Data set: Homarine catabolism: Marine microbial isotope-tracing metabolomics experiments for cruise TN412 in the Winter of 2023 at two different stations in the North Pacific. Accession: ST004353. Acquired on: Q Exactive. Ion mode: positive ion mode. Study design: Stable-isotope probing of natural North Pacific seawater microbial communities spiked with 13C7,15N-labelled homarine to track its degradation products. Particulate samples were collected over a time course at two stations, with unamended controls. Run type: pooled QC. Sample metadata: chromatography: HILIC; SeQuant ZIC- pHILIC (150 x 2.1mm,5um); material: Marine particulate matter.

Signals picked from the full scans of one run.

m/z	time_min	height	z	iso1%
145.049	10.79	9.5e4	-	-
663.023	10.79	3.3e4	-	-
718.022	10.80	2.9e5	-	-
97.029	10.80	2.5e5	-	-
93.055	10.80	2.3e5	-	-
163.060	10.80	2.2e5	1	11
85.029	10.80	1.9e5	-	-
300.165	10.80	8.2e4	-	-
127.039	10.80	6.8e4	-	-
189.123	10.80	5.7e4	-	-
91.039	10.80	5.7e4	-	-
504.012	10.80	5.4e4	-	-
75.045	10.80	4.9e4	-	-
313.053	10.80	3.7e4	-	-
195.076	10.82	1.9e5	-	-
203.097	10.82	1.8e5	-	-
717.541	10.82	5.9e4	-	-
210.076	10.82	5.8e4	-	-
202.093	10.82	5.4e4	-	-
149.063	10.82	3.4e4	-	-
219.047	10.85	3.2e4	-	-
720.019	10.87	2.4e5	-	-
169.028	10.87	4.8e4	-	-
722.016	10.88	1.5e5	-	-
183.086	10.88	8.5e4	-	-
138.022	10.88	8.1e4	-	-
556.534	10.88	4.7e4	-	-
714.544	10.90	4.4e4	-	-
506.009	10.90	4.2e4	-	-
217.107	10.90	3.7e4	-	-
502.015	10.90	3.6e4	-	-
91.543	10.90	3.2e4	-	-
716.024	10.92	2.5e5	-	-
124.006	10.92	3.3e4	-	-
165.076	10.92	3.1e4	-	-
141.000	10.93	2.4e5	-	-
183.996	10.93	6.5e4	-	-
741.564	10.93	3.7e4	-	-
204.123	10.95	8.4e4	-	-
396.009	10.95	3.2e4	-	-
147.076	10.96	5.1e4	-	-
247.129	10.96	3.4e4	-	-
126.066	10.96	3.2e4	-	-
140.011	10.98	7.8e4	-	-
156.978	10.98	7.2e4	-	-
158.118	10.98	6.4e4	-	-
265.177	10.98	6.3e4	-	-
114.128	10.98	5.0e4	-	-
579.559	10.98	4.1e4	-	-
195.069	10.99	2.7e5	1	8
305.004	10.99	5.3e4	-	-
269.040	11.01	1.4e5	-	-
392.051	11.01	7.9e4	-	-
472.555	11.01	7.9e4	-	-
94.546	11.01	6.3e4	-	-
554.537	11.01	4.9e4	-	-
553.538	11.01	4.1e4	-	-
269.027	11.01	3.3e4	-	-
819.072	11.01	3.2e4	-	-
289.929	11.01	3.0e4	-	-
288.005	11.01	3.0e4	-	-
289.139	11.03	2.3e5	1	15
172.991	11.03	9.8e4	-	-
250.067	11.03	5.3e4	-	-
173.021	11.04	1.6e5	-	-
740.567	11.04	4.5e4	-	-
314.544	11.04	4.4e4	-	-
230.047	11.04	4.2e4	-	-
133.968	11.04	3.2e4	-	-
162.076	11.06	2.1e5	1	20
151.083	11.06	8.6e4	-	-
134.081	11.06	8.2e4	-	-
174.995	11.06	6.1e4	-	-
552.560	11.06	5.9e4	-	-
99.532	11.06	4.8e4	-	-
122.085	11.06	4.5e4	-	-
390.054	11.06	3.9e4	-	-
98.060	11.06	3.5e4	-	-
601.069	11.06	3.4e4	-	-
168.090	11.07	2.1e5	-	-
609.057	11.07	1.8e5	1	23
104.074	11.07	1.1e5	-	-
312.547	11.07	1.0e5	-	-
715.542	11.07	6.9e4	-	-
470.558	11.07	6.7e4	-	-
181.999	11.07	5.6e4	-	-
204.053	11.07	5.2e4	-	-
580.559	11.07	5.1e4	-	-
475.551	11.07	4.0e4	-	-
577.562	11.07	3.8e4	-	-
174.988	11.07	3.4e4	-	-
144.065	11.07	3.2e4	-	-
395.047	11.09	2.1e5	-	-
419.552	11.09	1.7e5	-	-
167.093	11.09	9.9e4	-	-
289.041	11.09	9.0e4	-	-
168.096	11.09	7.6e4	-	-
549.064	11.09	7.3e4	-	-
708.073	11.09	7.2e4	-	-
167.087	11.09	6.3e4	-	-
153.984	11.09	5.2e4	-	-
737.570	11.09	3.1e4	-	-
469.560	11.09	3.0e4	-	-
718.059	11.10	2.5e5	-	-
656.069	11.10	1.7e5	-	-
366.549	11.10	9.2e4	-	-
553.559	11.10	7.2e4	-	-
555.535	11.10	6.1e4	-	-
421.549	11.10	5.8e4	-	-
666.054	11.10	4.7e4	-	-
363.553	11.10	4.5e4	-	-
739.569	11.10	4.5e4	-	-
878.066	11.10	4.4e4	-	-
654.072	11.10	4.3e4	-	-
502.051	11.10	4.3e4	-	-
527.555	11.10	3.5e4	-	-
185.981	11.10	3.2e4	-	-
875.072	11.12	1.6e5	-	-
365.550	11.12	1.1e5	-	-
473.554	11.12	7.5e4	-	-
94.546	11.12	7.2e4	-	-
310.550	11.12	6.4e4	-	-
526.557	11.12	4.9e4	-	-
869.079	11.12	4.3e4	-	-
91.042	11.12	3.9e4	-	-
442.059	11.14	2.9e5	1	19
874.074	11.14	1.7e5	-	-
344.041	11.14	1.1e5	-	-
664.058	11.14	1.0e5	-	-
713.566	11.14	9.1e4	-	-
166.957	11.14	8.8e4	-	-
551.560	11.14	7.7e4	-	-
554.557	11.14	6.4e4	-	-
711.570	11.14	5.6e4	-	-
183.983	11.14	5.1e4	-	-
168.954	11.14	4.9e4	-	-
129.066	11.14	4.7e4	-	-
821.068	11.14	4.3e4	-	-
578.561	11.14	4.0e4	-	-
874.570	11.14	3.6e4	-	-
422.547	11.14	2.9e4	-	-
503.051	11.15	2.9e5	-	-
283.050	11.15	2.9e5	-	-
154.980	11.15	2.6e5	-	-
660.063	11.15	2.5e5	-	-
181.037	11.15	2.4e5	-	-
662.061	11.15	1.9e5	-	-
872.076	11.15	1.7e5	-	-
447.051	11.15	1.4e5	-	-
417.555	11.15	1.3e5	-	-
871.078	11.15	1.1e5	-	-
420.550	11.15	1.0e5	-	-
164.092	11.15	8.7e4	-	-
452.045	11.15	7.2e4	-	-
525.559	11.15	6.2e4	-	-
394.049	11.15	5.5e4	-	-
498.058	11.15	5.2e4	-	-
523.561	11.15	2.9e4	-	-
287.044	11.17	2.6e5	-	-
658.066	11.17	2.6e5	-	-
495.063	11.17	2.0e5	-	-
873.075	11.17	1.7e5	-	-
445.055	11.17	1.5e5	-	-
876.070	11.17	1.1e5	1	68
341.045	11.17	1.0e5	-	-
311.548	11.17	9.8e4	-	-
471.557	11.17	7.3e4	-	-
870.078	11.17	6.6e4	-	-
611.054	11.17	6.5e4	-	-
88.064	11.17	5.5e4	-	-
738.569	11.17	5.4e4	-	-
872.575	11.17	3.9e4	-	-
170.010	11.17	3.9e4	-	-
710.571	11.17	3.6e4	-	-
389.056	11.18	1.6e5	-	-
603.066	11.18	1.5e5	-	-
339.048	11.18	1.4e5	-	-
337.051	11.18	8.9e4	-	-
71.038	11.18	8.8e4	-	-
397.044	11.18	8.7e4	-	-
313.545	11.18	8.4e4	-	-
558.051	11.18	7.3e4	-	-
416.556	11.18	5.6e4	-	-
474.552	11.18	4.5e4	-	-
181.986	11.18	4.1e4	-	-
234.041	11.18	3.0e4	-	-
418.553	11.20	1.6e5	-	-
723.052	11.20	1.1e5	-	-
505.048	11.20	1.1e5	-	-
604.065	11.20	9.9e4	-	-
364.552	11.20	9.7e4	-	-
712.568	11.20	7.4e4	-	-
714.564	11.20	6.7e4	-	-
367.547	11.20	5.5e4	-	-
232.044	11.20	5.3e4	-	-
97.089	11.20	5.2e4	-	-
548.066	11.20	4.6e4	-	-
555.556	11.20	3.7e4	-	-
132.984	11.20	3.3e4	-	-
73.035	11.20	3.2e4	-	-
83.038	11.20	3.1e4	-	-
73.532	11.20	2.9e4	-	-
170.994	11.21	1.2e5	-	-
164.960	11.21	1.0e5	-	-
183.034	11.21	7.8e4	-	-
200.008	11.21	7.1e4	-	-
524.560	11.21	3.8e4	-	-
205.986	11.21	3.8e4	-	-
82.066	11.21	3.0e4	-	-
198.010	11.23	1.7e5	-	-
82.538	11.23	1.6e5	-	-
209.987	11.23	7.8e4	-	-
207.983	11.23	4.3e4	-	-
290.002	11.23	4.0e4	-	-
186.971	11.23	3.5e4	-	-
75.056	11.24	1.2e5	-	-
168.961	11.24	1.1e5	-	-
198.004	11.24	8.4e4	-	-
150.076	11.24	7.9e4	-	-
83.536	11.24	4.4e4	-	-
108.081	11.24	3.0e4	-	-
115.958	11.26	2.3e5	-	-
173.092	11.26	1.0e5	-	-
170.958	11.26	8.3e4	-	-
117.955	11.26	7.5e4	-	-
195.010	11.26	5.0e4	-	-
134.100	11.26	4.2e4	-	-
275.135	11.26	4.0e4	-	-
289.929	11.26	3.2e4	-	-
184.030	11.27	1.9e5	-	-
104.107	11.27	1.9e5	-	-
179.102	11.27	1.2e5	-	-
130.086	11.27	9.8e4	-	-
191.074	11.27	5.7e4	-	-
211.984	11.27	5.1e4	-	-
158.081	11.27	4.6e4	-	-
97.017	11.27	4.2e4	-	-
251.111	11.27	3.6e4	-	-
101.978	11.27	3.5e4	-	-
74.061	11.29	2.3e5	-	-
159.017	11.29	1.4e5	1	15
180.105	11.29	1.4e5	-	-
175.108	11.29	1.0e5	-	-
198.965	11.29	1.0e5	-	-
99.980	11.29	8.8e4	-	-
198.097	11.29	8.5e4	-	-
102.055	11.29	8.2e4	-	-
142.007	11.29	7.3e4	-	-
157.938	11.29	7.3e4	-	-
294.885	11.29	6.3e4	-	-
161.092	11.30	9.5e4	-	-
95.050	11.30	8.8e4	-	-
176.868	11.30	8.2e4	-	-
217.894	11.30	7.5e4	-	-
174.871	11.30	7.1e4	-	-
159.936	11.30	6.5e4	-	-
311.817	11.30	6.1e4	-	-
292.784	11.30	6.0e4	-	-
294.782	11.30	5.8e4	-	-
215.897	11.30	5.8e4	-	-
174.087	11.30	4.7e4	-	-
232.829	11.30	4.3e4	-	-
117.991	11.30	3.9e4	-	-
236.824	11.30	3.4e4	-	-
174.112	11.30	3.4e4	-	-
275.853	11.30	3.1e4	-	-
215.164	11.30	3.0e4	-	-
239.139	11.32	2.4e5	-	-
253.141	11.32	1.6e5	-	-
82.945	11.32	1.2e5	-	-
192.087	11.32	1.0e5	-	-
250.128	11.32	5.5e4	-	-
198.997	11.32	4.2e4	-	-
234.185	11.32	3.3e4	-	-
85.077	11.34	2.9e5	-	-
103.087	11.34	1.8e5	-	-
294.154	11.34	1.4e5	1	18
272.970	11.34	1.3e5	-	-
191.103	11.34	6.7e4	-	-
139.972	11.34	6.6e4	-	-
141.970	11.34	3.3e4	-	-
210.076	11.35	1.2e5	-	-
106.087	11.35	6.1e4	-	-
94.546	11.35	5.8e4	-	-
140.004	11.35	4.5e4	-	-
183.160	11.35	3.6e4	-	-
142.086	11.35	3.6e4	-	-
222.876	11.35	3.5e4	-	-
180.999	11.35	3.0e4	-	-
313.176	11.35	3.0e4	-	-
86.061	11.37	1.4e5	-	-
206.907	11.37	4.2e4	-	-
103.051	11.37	4.2e4	-	-
262.901	11.37	3.5e4	-	-
84.064	11.37	3.2e4	-	-
105.045	11.37	3.1e4	-	-
86.097	11.38	1.9e5	-	-
161.063	11.38	5.6e4	-	-
101.108	11.38	3.7e4	-	-
76.076	11.38	3.5e4	-	-
153.090	11.38	3.3e4	-	-
203.956	11.38	3.2e4	-	-
220.888	11.38	3.0e4	-	-
117.114	11.38	3.0e4	-	-
204.910	11.40	9.1e4	-	-
60.058	11.41	7.0e4	-	-
244.902	11.41	3.3e4	-	-
101.985	11.43	3.4e4	-	-
316.188	11.43	3.2e4	-	-
284.927	11.45	6.5e4	-	-
302.925	11.45	4.7e4	-	-
268.893	11.45	3.9e4	-	-
152.047	11.45	3.5e4	-	-
246.932	11.45	3.2e4	-	-
107.086	11.45	3.1e4	-	-
180.073	11.46	6.8e4	-	-
140.004	11.46	5.7e4	-	-
99.044	11.46	5.4e4	-	-
112.051	11.46	3.7e4	-	-
261.946	11.46	3.3e4	-	-
326.884	11.46	3.0e4	-	-
216.095	11.48	3.9e4	-	-
239.021	11.48	3.0e4	-	-
220.118	11.49	1.1e5	-	-
353.936	11.49	3.9e4	-	-
157.074	11.49	3.7e4	-	-
220.133	11.49	3.4e4	-	-
218.139	11.51	1.2e5	-	-
246.110	11.51	9.6e4	-	-
60.058	11.51	6.0e4	-	-
216.123	11.51	5.2e4	-	-
127.073	11.51	4.3e4	-	-
138.066	11.51	3.1e4	-	-
245.968	11.51	3.1e4	-	-
233.063	11.51	3.1e4	-	-
93.045	11.51	3.0e4	-	-
91.054	11.52	1.1e5	-	-
230.079	11.52	6.7e4	-	-
227.976	11.52	5.0e4	-	-
173.992	11.52	3.2e4	-	-
94.546	11.54	7.6e4	-	-
144.102	11.54	5.7e4	-	-
209.978	11.54	3.5e4	-	-
160.023	11.54	3.1e4	-	-
257.981	11.54	3.0e4	-	-
73.065	11.56	5.7e4	-	-
105.074	11.56	5.5e4	-	-
167.048	11.56	4.1e4	-	-
187.984	11.56	3.2e4	-	-
169.986	11.57	1.5e5	-	-
340.036	11.57	7.8e4	-	-
293.948	11.57	4.1e4	-	-
111.067	11.57	3.3e4	-	-
93.065	11.57	3.1e4	-	-
297.973	11.57	2.9e4	-	-
242.115	11.59	1.7e5	-	-
194.077	11.59	6.8e4	-	-
192.009	11.59	6.2e4	-	-
189.018	11.59	5.7e4	-	-
272.126	11.59	5.5e4	-	-
117.066	11.59	4.0e4	-	-
229.010	11.59	3.9e4	-	-
184.046	11.59	3.4e4	-	-
91.095	11.59	3.2e4	-	-
332.075	11.60	1.8e5	-	-
148.004	11.60	1.1e5	-	-
95.050	11.60	9.3e4	-	-
221.018	11.60	7.8e4	-	-
230.044	11.60	7.7e4	-	-
133.074	11.60	6.7e4	-	-
165.051	11.60	5.6e4	-	-
270.148	11.60	5.4e4	-	-
165.001	11.60	5.1e4	-	-
362.084	11.60	4.4e4	-	-
143.019	11.60	4.1e4	-	-
257.040	11.60	4.0e4	-	-
174.011	11.60	3.8e4	-	-
162.076	11.60	3.3e4	-	-
123.067	11.60	3.2e4	-	-
165.113	11.60	3.1e4	-	-
259.187	11.60	3.0e4	-	-
112.420	11.60	3.0e4	-	-
483.061	11.62	2.0e5	1	16
259.107	11.62	1.7e5	-	-
336.087	11.62	1.5e5	-	-
125.000	11.62	6.3e4	-	-
157.080	11.62	6.2e4	-	-
216.095	11.62	4.7e4	-	-
186.983	11.62	4.5e4	-	-
250.051	11.62	4.2e4	-	-
166.071	11.62	3.4e4	-	-
302.074	11.63	6.7e4	-	-
114.066	11.63	3.8e4	-	-
184.073	11.65	1.5e5	-	-
321.106	11.65	1.4e5	1	21
235.080	11.65	8.2e4	-	-
80.050	11.65	7.5e4	-	-
134.081	11.65	5.8e4	-	-
491.180	11.65	3.3e4	-	-
261.120	11.66	1.4e5	-	-
